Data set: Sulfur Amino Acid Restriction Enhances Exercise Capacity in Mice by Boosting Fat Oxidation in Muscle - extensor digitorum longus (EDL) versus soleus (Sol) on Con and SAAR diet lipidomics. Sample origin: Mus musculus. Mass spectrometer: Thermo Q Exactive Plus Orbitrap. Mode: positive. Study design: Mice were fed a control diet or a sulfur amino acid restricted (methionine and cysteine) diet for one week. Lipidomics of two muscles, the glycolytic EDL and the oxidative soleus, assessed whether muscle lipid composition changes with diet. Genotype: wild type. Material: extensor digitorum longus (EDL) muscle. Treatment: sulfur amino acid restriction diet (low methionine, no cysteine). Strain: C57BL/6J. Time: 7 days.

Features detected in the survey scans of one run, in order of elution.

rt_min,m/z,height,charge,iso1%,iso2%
14.15,832.777,8.3e4,-,-,-
14.15,736.729,7.2e4,-,-,-
14.17,787.593,1.8e5,-,-,-
14.17,437.446,1.1e5,-,-,-
14.17,794.508,1.1e5,-,-,-
14.17,891.544,6.1e4,-,-,-
14.17,733.692,4.7e4,-,-,-
14.19,744.598,1.7e5,1,39,-
14.19,841.529,1.4e5,-,-,-
14.19,724.729,1.2e5,-,-,-
14.19,733.665,8.9e4,-,-,-
14.19,774.253,6.5e4,-,-,-
14.19,451.302,5.6e4,-,-,-
14.19,446.347,5.4e4,-,-,-
14.22,259.282,7.3e4,-,-,-
14.22,862.751,6.6e4,-,-,-
14.22,430.279,5.4e4,-,-,-
14.24,832.713,1.4e5,-,-,-
14.24,687.564,7.7e4,-,-,-
14.24,828.494,7.6e4,-,-,-
14.27,981.859,1.4e5,1,63,-
14.27,858.601,1.2e5,-,-,-
14.27,848.735,8.0e4,-,-,-
14.29,622.540,7.8e4,-,-,-
14.29,651.343,6.7e4,-,-,-
14.29,768.268,6.6e4,-,-,-
14.29,474.306,6.0e4,-,-,-
14.31,938.285,1.0e5,1,85,72
14.31,794.567,8.3e4,-,-,-
14.31,829.758,8.0e4,-,-,-
14.31,674.513,6.4e4,-,-,-
14.31,818.567,6.1e4,-,-,-
14.31,528.411,5.3e4,-,-,-
14.34,862.535,2.1e5,1,46,-
14.34,861.748,1.8e5,-,-,-
14.34,413.381,8.9e4,-,-,-
14.34,757.622,8.5e4,-,-,-
14.34,532.348,5.3e4,-,-,-
14.36,429.372,1.4e5,-,-,-
14.36,749.686,7.8e4,-,-,-
